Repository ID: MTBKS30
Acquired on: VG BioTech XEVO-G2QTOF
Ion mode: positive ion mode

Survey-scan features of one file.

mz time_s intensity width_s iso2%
303.232 659 2.2e2 8 -
382.247 659 2.1e2 7 -
416.285 659 2.0e2 7 -
254.158 659 1.9e2 4 -
236.139 659 1.7e2 7 -
153.135 659 3.7e2 6 -
391.278 659 3.0e2 13 -
100.074 659 2.4e2 5 -
377.308 659 2.2e2 7 -
658.519 659 2.0e2 7 -
547.350 659 1.8e2 13 -
293.204 659 1.7e2 6 -
378.334 660 2.7e2 6 -
394.352 660 2.4e2 10 -
179.065 660 2.0e2 12 -
282.247 660 1.9e2 3 -
460.309 660 1.6e2 10 -
790.599 660 1.4e2 6 -
289.181 660 1.2e2 4 -
268.083 660 3.8e2 7 -
179.072 660 3.8e2 5 -
591.376 660 3.0e2 11 -
251.187 660 2.3e2 11 -
191.956 660 2.3e2 8 -
616.394 660 2.2e2 8 -
299.201 660 2.1e2 3 -
309.208 660 1.6e2 8 -
163.110 660 1.3e2 8 -
626.665 661 3.6e2 6 -
778.263 661 3.5e2 4 -
235.176 661 3.1e2 3 -
570.451 661 3.0e2 10 -
112.084 661 2.6e2 6 -
100.078 661 1.9e2 10 -
614.496 661 1.5e2 7 -
363.312 661 1.4e2 8 -
127.111 661 1.4e2 12 -
177.056 661 1.2e2 15 -
293.209 662 3.2e2 13 -
279.091 662 2.9e2 15 -
635.411 662 2.3e2 8 -
763.229 662 2.3e2 6 -
185.116 662 1.4e2 7 -
205.084 662 1.3e2 6 -
279.229 663 3.7e2 8 -
503.318 663 3.2e2 5 -
255.229 663 3.2e2 8 -
295.229 663 2.7e2 15 -
236.143 663 2.6e2 6 -
199.171 663 1.3e2 7 -
490.333 663 1.2e2 7 -
315.252 664 3.7e2 5 -
591.387 664 1.9e2 8 -
542.259 664 1.5e2 5 -
563.188 664 2.6e2 5 -
284.331 664 2.3e2 15 -
235.134 664 2.0e2 5 -
114.090 664 1.6e2 15 -
331.151 664 1.5e2 5 -
297.244 667 2.9e2 7 -
679.442 667 1.5e2 8 -
438.376 667 1.4e2 4 -
365.168 667 1.4e2 8 -
391.290 667 2.5e2 13 -
184.135 667 1.6e2 4 -
102.092 667 1.5e2 6 -
187.125 668 2.8e2 11 -
170.095 668 2.5e2 14 -
349.178 668 2.2e2 7 -
305.245 668 1.7e2 9 -
633.437 668 1.2e2 4 -
587.339 669 2.0e2 8 -
103.953 669 1.7e2 5 -
347.184 669 1.5e2 9 -
184.987 669 2.1e2 9 -
343.227 669 1.6e2 11 -
147.982 669 1.5e2 4 -
503.325 669 1.4e2 10 -
355.414 669 1.3e2 4 -
128.104 670 3.6e2 5 -
225.167 670 2.4e2 2 -
625.342 670 1.6e2 4 -
115.088 670 1.4e2 7 -
279.165 670 1.4e2 4 -
241.174 670 1.2e2 4 -
195.122 670 2.4e2 6 -
309.226 670 1.8e2 7 -
804.598 670 1.8e2 7 -
143.124 670 1.8e2 6 -
716.561 670 1.5e2 3 -
544.220 670 1.2e2 5 -
145.984 671 1.4e2 5 -
413.171 671 1.4e2 3 -
202.182 672 3.2e2 12 -
151.096 672 1.9e2 6 -
189.958 672 1.9e2 4 -
507.214 672 1.8e2 7 -
103.956 672 1.6e2 4 -
526.440 672 1.5e2 5 -
114.090 672 1.4e2 19 -
